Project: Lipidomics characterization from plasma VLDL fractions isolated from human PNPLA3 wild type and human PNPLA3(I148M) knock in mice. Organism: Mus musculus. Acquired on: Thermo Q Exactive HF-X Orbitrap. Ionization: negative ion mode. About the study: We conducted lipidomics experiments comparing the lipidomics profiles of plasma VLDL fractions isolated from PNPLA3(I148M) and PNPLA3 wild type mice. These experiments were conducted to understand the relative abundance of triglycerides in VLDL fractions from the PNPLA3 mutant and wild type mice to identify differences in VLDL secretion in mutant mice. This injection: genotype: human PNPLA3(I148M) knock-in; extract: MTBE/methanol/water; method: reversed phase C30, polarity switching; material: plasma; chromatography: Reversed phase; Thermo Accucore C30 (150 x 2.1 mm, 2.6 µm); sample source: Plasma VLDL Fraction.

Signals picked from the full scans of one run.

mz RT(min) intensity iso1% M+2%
221.8888 1.44 2.1e5 - -
273.8277 1.45 8.4e5 - -
275.8245 1.45 7.4e5 - -
201.8017 1.45 6.2e5 - -
277.8218 1.45 2.3e5 - -
409.1087 1.47 2.1e5 33 -
265.1576 1.59 4.6e5 22 -
223.7980 1.61 2.3e5 - -
265.1482 1.65 4.0e5 18 -
297.1533 1.73 3.0e5 - -
249.0444 1.74 4.4e5 - -
207.8366 1.83 2.7e5 - -
249.0478 1.85 4.4e5 - -
248.9044 1.85 3.4e5 - -
248.8963 1.89 2.7e5 - -
249.0433 1.95 4.5e5 - -
311.1692 2.03 6.5e5 20 -
248.9015 2.22 4.9e5 - -
249.0424 2.25 3.6e5 - -
346.8723 2.31 1.1e7 2 77
235.9262 2.31 9.2e6 4 -
231.9317 2.31 4.7e6 - -
350.8675 2.31 1.6e6 - -
205.8395 2.31 1.4e6 - -
207.8365 2.31 1.3e6 - -
215.8683 2.31 1.3e6 - -
217.8654 2.31 8.7e5 - -
209.9266 2.31 8.6e5 - -
207.9310 2.31 8.2e5 - -
233.9307 2.31 6.7e5 - -
257.9394 2.31 5.3e5 - -
249.0466 2.31 5.1e5 - -
232.9314 2.31 4.9e5 - -
210.8839 2.31 4.5e5 - -
352.8543 2.31 4.3e5 - -
283.8564 2.31 4.2e5 - -
209.8336 2.31 4.0e5 - -
212.8817 2.31 3.3e5 - -
242.9436 2.31 3.3e5 - -
362.8761 2.31 3.0e5 - -
